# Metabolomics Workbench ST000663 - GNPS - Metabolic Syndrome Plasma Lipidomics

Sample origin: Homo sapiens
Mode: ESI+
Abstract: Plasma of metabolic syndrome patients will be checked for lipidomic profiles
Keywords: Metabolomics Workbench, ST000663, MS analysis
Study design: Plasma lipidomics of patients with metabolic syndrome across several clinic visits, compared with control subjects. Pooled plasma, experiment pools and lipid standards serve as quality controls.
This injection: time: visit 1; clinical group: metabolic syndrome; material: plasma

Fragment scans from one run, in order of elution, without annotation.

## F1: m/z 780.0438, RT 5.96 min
strong (>30%): 184.0734
medium (5-30%): 759.5477 758.5524 757.5499 720.4702 596.4732 185.0775
weak (<5%): 758.5786 756.5593

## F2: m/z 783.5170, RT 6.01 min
strong (>30%): 184.0738
medium (5-30%): 781.0568 185.0766

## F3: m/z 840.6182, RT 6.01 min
strong (>30%): 782.5687
medium (5-30%): 840.6129 184.0726

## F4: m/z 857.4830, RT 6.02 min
strong (>30%): 857.4844 184.0709
medium (5-30%): 808.5253 703.3350 647.2568 250.0934 219.1692 185.0757
weak (<5%): 703.3535 163.1064

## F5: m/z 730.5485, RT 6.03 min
strong (>30%): 185.0764 184.0735
medium (5-30%): 712.5799 125.0001

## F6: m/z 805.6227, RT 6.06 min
strong (>30%): 805.6182 184.0735
medium (5-30%): 746.4775
weak (<5%): 622.4865

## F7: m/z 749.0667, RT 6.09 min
strong (>30%): 749.0610
medium (5-30%): 727.5826 727.5331 719.5214 528.5089 184.0720
weak (<5%): 546.5217

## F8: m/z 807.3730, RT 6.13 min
strong (>30%): 184.0738
medium (5-30%): 185.0769
weak (<5%): 124.9998

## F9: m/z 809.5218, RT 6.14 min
strong (>30%): 184.0735
medium (5-30%): 186.0771 185.0769
weak (<5%): 806.9802

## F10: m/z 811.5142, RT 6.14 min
strong (>30%): 184.0733
medium (5-30%): 808.5667 186.0782 185.0771 125.0010
weak (<5%): 809.5862 86.0979

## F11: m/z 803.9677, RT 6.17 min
strong (>30%): 783.5698 782.5654 184.0738
medium (5-30%): 784.5742
weak (<5%): 185.0772

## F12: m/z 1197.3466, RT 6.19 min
strong (>30%): 1197.3378 807.5785 806.5645 804.5524 794.5731 783.5656 782.5648
medium (5-30%): 820.5775 758.5497 184.0737

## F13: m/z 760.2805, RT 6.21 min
strong (>30%): 184.0732
medium (5-30%): 185.0762 124.9998

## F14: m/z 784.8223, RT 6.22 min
strong (>30%): 185.0765 184.0734
medium (5-30%): 782.0511 186.0775

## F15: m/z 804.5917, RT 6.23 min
strong (>30%): 783.5724 782.5667 759.5685 758.5662 745.4812 621.4818 184.0730
medium (5-30%): 784.5726 599.5102 185.0786

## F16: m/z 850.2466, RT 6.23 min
strong (>30%): 850.2476 445.1256 371.1000 355.0695
medium (5-30%): 429.0782 359.0155 355.0458 341.0193 299.0515 281.0513

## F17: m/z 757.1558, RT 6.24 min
strong (>30%): 184.0734
medium (5-30%): 185.0754

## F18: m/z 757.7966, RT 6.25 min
strong (>30%): 184.0725
medium (5-30%): 756.1061

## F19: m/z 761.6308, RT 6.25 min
strong (>30%): 186.0777 185.0759 184.0729
weak (<5%): 759.1238

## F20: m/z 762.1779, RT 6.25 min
strong (>30%): 186.0777 185.0762 184.0729
weak (<5%): 187.0809 124.9995

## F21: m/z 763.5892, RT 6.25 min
strong (>30%): 763.5812
medium (5-30%): 186.0794 185.0754 184.0734
weak (<5%): 761.1252 188.0828 187.0799

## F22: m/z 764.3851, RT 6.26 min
strong (>30%): 623.4993
medium (5-30%): 579.5300
weak (<5%): 186.0743

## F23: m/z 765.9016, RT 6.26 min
strong (>30%): 624.5031 580.5355
medium (5-30%): 623.5029 579.5335

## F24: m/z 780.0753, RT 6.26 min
strong (>30%): 759.5679 758.5645 184.0727
medium (5-30%): 760.5726 185.0747

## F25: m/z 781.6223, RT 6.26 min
strong (>30%): 781.6163 184.0729
medium (5-30%): 761.5815 760.5947 759.5790 758.5626 722.4772 598.4848
weak (<5%): 760.5690 597.4884

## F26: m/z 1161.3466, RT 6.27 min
strong (>30%): 782.5680 758.5696
medium (5-30%): 1161.3420 806.5680 804.5507 783.5692 781.5568 780.5519 759.5815 184.0733

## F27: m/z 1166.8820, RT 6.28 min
strong (>30%): 782.5673 759.5708 758.5674
medium (5-30%): 783.5705 184.0735

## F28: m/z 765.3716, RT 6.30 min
strong (>30%): 624.5056 623.5020 580.5357 579.5329
medium (5-30%): 758.5616 184.0747

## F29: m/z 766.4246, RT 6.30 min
strong (>30%): 758.5696 625.5124
medium (5-30%): 759.5671 756.5461 624.5060 623.5074 581.5406 580.5372 579.5336 184.0733

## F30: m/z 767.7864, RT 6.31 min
strong (>30%): 759.5726 758.5685
medium (5-30%): 184.0739
